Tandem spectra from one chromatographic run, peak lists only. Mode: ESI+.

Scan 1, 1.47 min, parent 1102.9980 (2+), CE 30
```text
155.070:100%
156.073:5%
173.081:5%
241.107:20%
259.118:5%
345.154:5%
1367.292:4%
1548.453:4%
1572.376:3%
1644.508:4%
```

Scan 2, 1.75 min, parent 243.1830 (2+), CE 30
```text
62.061:20%
81.070:5%
102.092:100%
123.117:33%
128.107:4%
193.139:13%
243.183:51%
302.196:50%
303.200:5%
424.306:8%
```

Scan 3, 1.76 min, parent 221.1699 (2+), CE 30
```text
57.071:16%
58.066:40%
62.061:25%
102.092:89%
123.117:56%
165.055:34%
171.125:27%
221.170:100%
258.170:78%
302.196:18%
```

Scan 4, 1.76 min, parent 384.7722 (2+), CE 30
```text
62.061:9%
102.092:100%
102.128:10%
123.117:21%
184.170:8%
202.107:10%
234.178:14%
334.728:20%
384.772:32%
585.375:22%
```

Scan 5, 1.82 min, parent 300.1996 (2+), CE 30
```text
89.060:100%
100.076:75%
102.092:53%
123.117:42%
133.086:71%
177.112:20%
193.139:76%
202.107:20%
216.123:39%
283.175:30%
```

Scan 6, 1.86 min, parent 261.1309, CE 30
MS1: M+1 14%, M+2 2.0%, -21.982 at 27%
```text
261.102:5%
261.131:100%
261.154:1%
261.159:1%
```

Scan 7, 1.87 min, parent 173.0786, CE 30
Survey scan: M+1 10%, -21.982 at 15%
```text
100.076:1%
128.107:1%
128.143:1%
142.123:1%
156.102:1%
156.138:1%
173.078:100%
```

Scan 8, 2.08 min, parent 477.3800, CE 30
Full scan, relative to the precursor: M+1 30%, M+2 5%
```text
60.082:2%
85.102:1%
102.128:100%
376.259:7%
```

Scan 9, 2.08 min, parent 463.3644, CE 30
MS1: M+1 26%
```text
88.113:100%
102.128:1%
376.259:5%
```

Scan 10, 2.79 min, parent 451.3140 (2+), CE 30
```text
87.045:20%
89.060:100%
102.128:9%
121.065:45%
133.086:70%
147.081:8%
165.091:25%
177.112:20%
233.190:10%
277.216:13%
```

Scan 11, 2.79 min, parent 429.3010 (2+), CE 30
```text
87.045:21%
89.060:100%
102.128:31%
121.065:47%
133.086:69%
165.091:27%
177.112:19%
209.117:10%
233.190:11%
277.217:12%
```

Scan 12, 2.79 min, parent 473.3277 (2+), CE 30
```text
87.045:21%
89.060:100%
102.128:30%
121.065:42%
133.086:75%
147.081:10%
165.091:25%
177.112:29%
233.190:15%
277.216:15%
```

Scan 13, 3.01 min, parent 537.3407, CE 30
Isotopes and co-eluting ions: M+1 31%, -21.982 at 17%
```text
68.920:1%
102.128:1%
184.074:3%
300.063:1%
537.340:100%
```

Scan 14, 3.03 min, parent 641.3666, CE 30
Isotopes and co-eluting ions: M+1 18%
```text
69.974:2%
71.261:2%
71.263:4%
297.065:1%
641.367:100%
```

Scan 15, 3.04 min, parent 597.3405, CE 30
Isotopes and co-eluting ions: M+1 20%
```text
66.369:2%
66.371:5%
68.832:3%
97.256:2%
597.340:100%
```

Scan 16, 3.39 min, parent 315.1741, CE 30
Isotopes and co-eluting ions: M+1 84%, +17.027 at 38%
```text
91.055:20%
102.128:1%
117.070:100%
```

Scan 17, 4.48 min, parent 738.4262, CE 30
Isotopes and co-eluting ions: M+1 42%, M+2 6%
```text
57.071:1%
60.082:1%
85.102:12%
102.128:100%
```

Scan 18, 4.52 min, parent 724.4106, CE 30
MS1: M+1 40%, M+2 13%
```text
71.086:4%
88.113:100%
102.128:2%
```

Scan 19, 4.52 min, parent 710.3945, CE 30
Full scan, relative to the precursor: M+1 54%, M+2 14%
```text
57.071:5%
74.097:100%
102.128:2%
```

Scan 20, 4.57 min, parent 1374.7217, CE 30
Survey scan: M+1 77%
```text
97.254:3%
97.258:3%
102.128:100%
```

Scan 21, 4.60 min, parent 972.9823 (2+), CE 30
```text
155.070:5%
393.086:4%
469.118:2%
525.180:22%
526.185:6%
581.243:100%
582.246:24%
637.305:79%
638.309:27%
639.312:2%
```

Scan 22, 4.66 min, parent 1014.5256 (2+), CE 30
```text
155.070:2%
393.086:2%
525.180:13%
581.243:100%
582.247:8%
637.305:87%
637.360:2%
638.309:9%
934.299:2%
1786.831:2%
```

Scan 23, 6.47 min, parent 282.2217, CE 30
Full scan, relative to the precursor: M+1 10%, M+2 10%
```text
59.050:1%
69.080:1%
101.060:1%
134.096:1%
184.058:1%
282.222:100%
```

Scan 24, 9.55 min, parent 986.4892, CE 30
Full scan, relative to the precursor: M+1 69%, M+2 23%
```text
85.102:14%
102.128:100%
119.086:2%
```

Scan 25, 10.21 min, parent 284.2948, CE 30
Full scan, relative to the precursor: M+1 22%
```text
102.128:1%
284.295:100%
```

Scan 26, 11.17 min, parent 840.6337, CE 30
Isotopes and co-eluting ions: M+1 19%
```text
60.082:100%
149.023:3%
184.074:3%
352.895:2%
```

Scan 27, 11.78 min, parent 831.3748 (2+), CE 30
```text
133.086:11%
149.023:95%
193.050:100%
206.057:10%
228.070:95%
237.076:40%
281.102:63%
333.206:41%
346.105:37%
968.115:10%
```

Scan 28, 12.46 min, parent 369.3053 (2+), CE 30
```text
76.076:18%
81.070:15%
102.128:15%
116.107:100%
123.117:68%
209.079:18%
283.263:46%
316.212:60%
340.321:64%
369.305:36%
```

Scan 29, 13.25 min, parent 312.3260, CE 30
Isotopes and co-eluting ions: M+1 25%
```text
312.288:1%
312.326:100%
312.356:1%
312.363:1%
```

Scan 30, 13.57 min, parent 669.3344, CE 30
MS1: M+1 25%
```text
57.071:1%
59.061:1%
85.102:15%
102.128:100%
```

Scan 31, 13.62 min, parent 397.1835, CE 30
```text
59.061:47%
60.056:14%
60.082:100%
123.042:32%
137.057:12%
209.078:47%
237.110:18%
267.120:12%
329.243:11%
397.184:17%
```

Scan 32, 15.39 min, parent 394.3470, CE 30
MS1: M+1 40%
```text
60.082:2%
74.097:3%
88.113:3%
102.128:2%
323.257:1%
394.347:100%
```

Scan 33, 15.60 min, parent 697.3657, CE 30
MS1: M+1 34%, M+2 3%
```text
57.071:1%
85.102:16%
102.128:100%
```

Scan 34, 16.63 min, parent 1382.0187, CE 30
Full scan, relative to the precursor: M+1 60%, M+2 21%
```text
125.000:2%
184.073:100%
198.089:1%
```

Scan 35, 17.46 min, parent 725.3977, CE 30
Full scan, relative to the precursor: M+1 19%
```text
85.102:15%
97.255:3%
97.259:1%
102.128:100%
```

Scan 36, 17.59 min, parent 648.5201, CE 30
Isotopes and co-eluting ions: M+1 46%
```text
85.102:12%
102.128:100%
```

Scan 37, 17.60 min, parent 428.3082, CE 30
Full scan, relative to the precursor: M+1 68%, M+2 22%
```text
102.128:2%
428.308:100%
```

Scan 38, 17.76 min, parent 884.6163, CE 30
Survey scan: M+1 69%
```text
86.097:8%
104.107:1%
125.000:3%
184.074:100%
```

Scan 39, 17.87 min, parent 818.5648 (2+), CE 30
```text
125.000:3%
146.982:7%
184.073:100%
185.077:5%
196.073:3%
645.486:10%
646.489:8%
647.495:3%
769.479:2%
770.482:2%
```

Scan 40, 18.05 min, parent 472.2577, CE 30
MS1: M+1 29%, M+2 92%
```text
102.128:1%
360.132:1%
472.257:100%
```

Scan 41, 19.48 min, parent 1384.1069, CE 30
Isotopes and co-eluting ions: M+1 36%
```text
104.107:1%
125.000:2%
184.073:100%
198.089:2%
```

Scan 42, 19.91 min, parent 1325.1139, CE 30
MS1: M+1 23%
```text
125.000:3%
184.074:100%
185.077:7%
```

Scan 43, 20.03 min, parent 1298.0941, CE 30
```text
97.254:1%
97.257:5%
125.000:3%
184.073:100%
```

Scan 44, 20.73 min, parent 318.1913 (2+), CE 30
```text
74.097:29%
95.086:17%
97.065:74%
99.045:100%
101.060:43%
102.128:48%
113.060:35%
115.076:44%
123.081:20%
157.086:35%
```

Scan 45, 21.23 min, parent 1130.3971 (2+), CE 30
```text
184.073:100%
198.089:3%
563.540:10%
585.523:4%
709.514:31%
710.518:3%
746.606:3%
768.587:12%
```

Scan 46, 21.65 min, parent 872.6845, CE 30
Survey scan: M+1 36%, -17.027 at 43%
```text
86.097:5%
184.073:100%
```

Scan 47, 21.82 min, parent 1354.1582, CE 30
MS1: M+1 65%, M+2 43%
```text
125.000:3%
184.073:100%
```

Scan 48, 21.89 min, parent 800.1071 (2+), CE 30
```text
125.000:3%
146.982:5%
184.073:100%
185.077:11%
605.550:1%
627.532:3%
628.535:1%
751.524:1%
```

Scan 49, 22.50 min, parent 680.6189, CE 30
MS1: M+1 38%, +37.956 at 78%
```text
59.061:4%
60.082:100%
102.128:5%
```

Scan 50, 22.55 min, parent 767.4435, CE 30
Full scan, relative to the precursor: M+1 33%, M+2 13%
```text
59.061:2%
60.082:100%
69.326:3%
102.128:1%
```

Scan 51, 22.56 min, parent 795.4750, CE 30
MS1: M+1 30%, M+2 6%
```text
71.086:10%
88.113:100%
146.982:1%
184.074:2%
```

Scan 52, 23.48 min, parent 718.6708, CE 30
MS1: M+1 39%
```text
71.086:9%
88.113:100%
102.128:3%
184.073:13%
```

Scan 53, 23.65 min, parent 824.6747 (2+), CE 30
```text
125.000:3%
146.982:5%
184.073:100%
185.077:2%
612.607:3%
652.600:32%
653.604:5%
776.593:16%
777.596:4%
835.667:3%
```

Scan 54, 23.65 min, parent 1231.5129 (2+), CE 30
```text
184.073:100%
185.077:3%
198.089:1%
612.608:1%
652.600:33%
653.603:11%
776.592:28%
777.596:10%
835.666:9%
836.669:3%
```

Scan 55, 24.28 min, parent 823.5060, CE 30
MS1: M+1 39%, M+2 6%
```text
71.086:9%
88.113:100%
184.073:13%
185.077:2%
```

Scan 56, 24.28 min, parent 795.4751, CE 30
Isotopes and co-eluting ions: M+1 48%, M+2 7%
```text
59.061:2%
60.082:100%
97.256:3%
184.073:2%
```

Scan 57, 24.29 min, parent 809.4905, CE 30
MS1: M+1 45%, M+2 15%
```text
57.071:6%
74.097:100%
184.073:1%
626.585:1%
```

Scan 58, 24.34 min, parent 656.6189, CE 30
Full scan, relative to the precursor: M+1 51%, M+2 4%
```text
60.082:100%
85.102:12%
102.128:92%
```

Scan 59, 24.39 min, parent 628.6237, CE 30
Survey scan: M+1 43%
```text
57.071:6%
74.097:100%
102.128:2%
264.268:3%
```

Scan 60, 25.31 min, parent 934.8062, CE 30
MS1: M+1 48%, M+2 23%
```text
85.102:15%
88.113:2%
102.128:100%
184.073:4%
```

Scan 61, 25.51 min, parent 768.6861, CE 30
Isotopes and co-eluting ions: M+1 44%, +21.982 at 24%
```text
71.086:4%
88.113:100%
102.128:4%
184.073:4%
```

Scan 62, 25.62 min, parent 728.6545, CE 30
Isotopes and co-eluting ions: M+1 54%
```text
60.082:1%
74.097:2%
85.102:11%
102.128:100%
```

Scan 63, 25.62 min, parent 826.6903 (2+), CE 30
```text
125.000:4%
146.982:5%
184.073:100%
185.077:4%
614.623:2%
654.616:28%
655.619:12%
778.608:15%
779.611:7%
837.681:3%
```

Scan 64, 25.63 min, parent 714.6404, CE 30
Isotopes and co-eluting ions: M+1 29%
```text
60.082:1%
71.086:4%
88.113:100%
102.128:1%
```

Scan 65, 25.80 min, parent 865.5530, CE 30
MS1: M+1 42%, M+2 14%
```text
85.102:18%
102.128:100%
```

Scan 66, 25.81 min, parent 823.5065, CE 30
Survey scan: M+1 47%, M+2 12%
```text
59.061:4%
60.082:100%
```

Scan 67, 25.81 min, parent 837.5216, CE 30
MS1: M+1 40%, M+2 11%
```text
74.097:100%
81.070:1%
654.616:3%
```

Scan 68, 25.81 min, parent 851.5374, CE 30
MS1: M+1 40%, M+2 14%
```text
68.770:2%
71.086:9%
88.113:100%
97.257:1%
184.073:2%
```

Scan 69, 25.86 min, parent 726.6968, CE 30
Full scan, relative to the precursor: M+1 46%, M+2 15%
```text
57.071:1%
85.102:16%
102.128:100%
```

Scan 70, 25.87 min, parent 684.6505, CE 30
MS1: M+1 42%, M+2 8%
```text
59.061:4%
60.082:100%
102.128:3%
607.622:1%
```

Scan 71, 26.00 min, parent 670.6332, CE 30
```text
71.086:6%
88.113:100%
102.128:4%
```

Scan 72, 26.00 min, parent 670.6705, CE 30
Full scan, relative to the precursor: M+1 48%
```text
71.086:9%
88.113:100%
102.128:3%
```

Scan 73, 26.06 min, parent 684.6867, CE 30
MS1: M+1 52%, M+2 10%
```text
60.082:19%
85.102:16%
102.128:100%
```

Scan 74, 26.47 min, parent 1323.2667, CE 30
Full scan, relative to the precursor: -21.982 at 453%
```text
97.256:3%
672.626:98%
673.630:100%
```

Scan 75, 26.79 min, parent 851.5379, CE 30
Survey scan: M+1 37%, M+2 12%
```text
59.061:3%
60.082:100%
```

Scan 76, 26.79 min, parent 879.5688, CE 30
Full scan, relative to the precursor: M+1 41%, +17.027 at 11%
```text
71.086:8%
88.113:100%
97.256:1%
```

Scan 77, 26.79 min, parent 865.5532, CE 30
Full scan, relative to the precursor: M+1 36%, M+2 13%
```text
74.097:100%
95.086:1%
```

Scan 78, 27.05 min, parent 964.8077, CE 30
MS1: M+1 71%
```text
74.097:1%
85.102:14%
88.113:11%
102.128:100%
```

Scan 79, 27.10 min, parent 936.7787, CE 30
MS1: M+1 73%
```text
74.097:100%
88.113:2%
102.128:3%
184.073:2%
```

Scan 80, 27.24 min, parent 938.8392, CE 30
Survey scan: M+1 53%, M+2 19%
```text
74.097:2%
85.102:14%
88.113:13%
102.128:100%
```

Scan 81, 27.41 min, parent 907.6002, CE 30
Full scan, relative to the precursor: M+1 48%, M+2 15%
```text
71.086:9%
88.113:100%
```

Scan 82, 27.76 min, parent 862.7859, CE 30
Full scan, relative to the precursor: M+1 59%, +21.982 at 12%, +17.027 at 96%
```text
60.082:100%
```

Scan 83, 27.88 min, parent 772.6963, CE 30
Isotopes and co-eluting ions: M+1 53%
```text
57.071:2%
85.102:16%
102.128:100%
```

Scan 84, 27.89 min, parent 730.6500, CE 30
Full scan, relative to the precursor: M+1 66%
```text
59.061:5%
60.082:100%
97.255:3%
```

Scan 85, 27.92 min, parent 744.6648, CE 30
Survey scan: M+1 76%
```text
57.071:7%
74.097:100%
102.128:1%
```

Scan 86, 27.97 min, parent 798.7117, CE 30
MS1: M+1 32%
```text
57.071:2%
85.102:15%
88.113:1%
102.128:100%
```

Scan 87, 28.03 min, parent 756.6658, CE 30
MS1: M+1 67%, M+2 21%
```text
59.061:5%
60.082:100%
```

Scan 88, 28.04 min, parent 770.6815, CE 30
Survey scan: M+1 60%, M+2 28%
```text
57.071:5%
74.097:100%
```

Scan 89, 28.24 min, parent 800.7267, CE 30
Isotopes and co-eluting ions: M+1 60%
```text
57.071:2%
85.102:16%
102.128:100%
```

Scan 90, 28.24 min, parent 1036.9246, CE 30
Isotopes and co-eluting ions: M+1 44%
```text
74.097:2%
85.102:12%
102.128:100%
103.131:1%
```

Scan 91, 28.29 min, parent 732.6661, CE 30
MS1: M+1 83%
```text
59.061:4%
60.082:100%
97.255:2%
184.074:2%
```

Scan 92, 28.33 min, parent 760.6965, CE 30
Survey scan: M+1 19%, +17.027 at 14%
```text
60.082:6%
71.086:8%
88.113:100%
184.073:11%
```

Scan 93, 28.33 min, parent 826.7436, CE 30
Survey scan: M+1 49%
```text
85.102:16%
97.255:2%
102.128:100%
```

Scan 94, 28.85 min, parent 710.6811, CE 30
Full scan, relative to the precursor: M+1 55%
```text
59.061:6%
60.082:100%
97.257:3%
```

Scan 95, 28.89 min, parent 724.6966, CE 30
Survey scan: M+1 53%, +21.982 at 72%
```text
57.071:5%
74.097:100%
97.257:2%
```

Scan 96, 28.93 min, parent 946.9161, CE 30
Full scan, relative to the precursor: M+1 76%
```text
85.102:10%
88.113:2%
95.086:1%
102.128:100%
```

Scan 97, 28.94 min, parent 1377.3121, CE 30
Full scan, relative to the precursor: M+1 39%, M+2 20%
```text
97.255:2%
102.128:100%
```

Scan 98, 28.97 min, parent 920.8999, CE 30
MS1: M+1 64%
```text
85.102:12%
102.128:100%
```

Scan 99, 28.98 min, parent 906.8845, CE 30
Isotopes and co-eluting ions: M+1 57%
```text
71.086:4%
88.113:100%
```

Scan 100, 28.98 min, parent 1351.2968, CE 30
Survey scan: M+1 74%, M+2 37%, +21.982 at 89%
```text
97.256:3%
102.128:100%
```

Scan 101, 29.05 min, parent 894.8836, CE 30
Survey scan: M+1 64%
```text
74.097:3%
85.102:13%
102.128:100%
```

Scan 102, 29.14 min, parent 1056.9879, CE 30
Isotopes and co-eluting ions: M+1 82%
```text
74.097:1%
85.102:13%
88.113:4%
102.128:100%
```

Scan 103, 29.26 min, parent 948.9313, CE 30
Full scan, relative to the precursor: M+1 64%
```text
74.097:1%
85.102:12%
102.128:100%
```

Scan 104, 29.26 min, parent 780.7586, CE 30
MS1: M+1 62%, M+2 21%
```text
57.071:2%
74.097:2%
85.102:13%
102.128:100%
```

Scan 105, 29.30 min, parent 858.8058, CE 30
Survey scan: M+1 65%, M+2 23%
```text
85.102:15%
102.128:100%
```

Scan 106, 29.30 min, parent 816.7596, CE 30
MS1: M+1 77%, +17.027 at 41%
```text
59.061:7%
60.082:100%
97.256:2%
```

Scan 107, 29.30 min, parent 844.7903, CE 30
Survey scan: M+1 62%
```text
71.086:6%
88.113:100%
```

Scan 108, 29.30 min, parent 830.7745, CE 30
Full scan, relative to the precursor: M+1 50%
```text
74.097:100%
97.257:3%
```

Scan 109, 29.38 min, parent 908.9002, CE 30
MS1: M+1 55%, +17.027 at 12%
```text
71.086:3%
88.113:100%
102.128:3%
```

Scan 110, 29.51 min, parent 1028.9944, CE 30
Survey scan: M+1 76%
```text
85.102:9%
88.113:1%
102.128:100%
```

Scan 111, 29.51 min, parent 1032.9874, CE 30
```text
74.097:5%
85.102:10%
88.113:3%
102.128:100%
```

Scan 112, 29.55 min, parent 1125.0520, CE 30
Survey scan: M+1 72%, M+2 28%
```text
85.102:10%
97.257:2%
102.128:100%
```

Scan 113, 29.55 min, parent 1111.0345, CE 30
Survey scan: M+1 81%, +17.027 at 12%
```text
85.102:2%
88.113:100%
102.128:18%
```

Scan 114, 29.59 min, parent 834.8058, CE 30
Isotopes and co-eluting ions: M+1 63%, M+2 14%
```text
74.097:6%
85.102:12%
91.058:2%
102.128:100%
```

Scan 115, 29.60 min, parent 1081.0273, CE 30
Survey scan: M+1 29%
```text
81.070:1%
85.102:13%
88.113:3%
102.128:100%
```

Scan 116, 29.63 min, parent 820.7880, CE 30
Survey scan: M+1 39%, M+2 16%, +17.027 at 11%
```text
60.082:22%
71.086:5%
88.113:100%
102.128:1%
```

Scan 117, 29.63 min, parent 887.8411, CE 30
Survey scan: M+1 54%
```text
85.102:16%
102.128:100%
103.131:10%
```

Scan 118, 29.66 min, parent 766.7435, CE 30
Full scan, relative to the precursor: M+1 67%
```text
59.061:6%
60.082:100%
88.113:4%
102.128:7%
```

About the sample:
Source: Homo sapiens
Mass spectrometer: Thermo Q Exactive Orbitrap
Study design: Untargeted lipidomics of MiaPaCa-2 pancreatic cancer cells compared between control and cystine limitation stress adapted (CLSA) cells. The study asks how chronic cystine limitation reprograms lipid metabolism.
Strain: MiaPaCa-2
Extract: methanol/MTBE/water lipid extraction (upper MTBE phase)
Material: pancreatic cancer cells
Sample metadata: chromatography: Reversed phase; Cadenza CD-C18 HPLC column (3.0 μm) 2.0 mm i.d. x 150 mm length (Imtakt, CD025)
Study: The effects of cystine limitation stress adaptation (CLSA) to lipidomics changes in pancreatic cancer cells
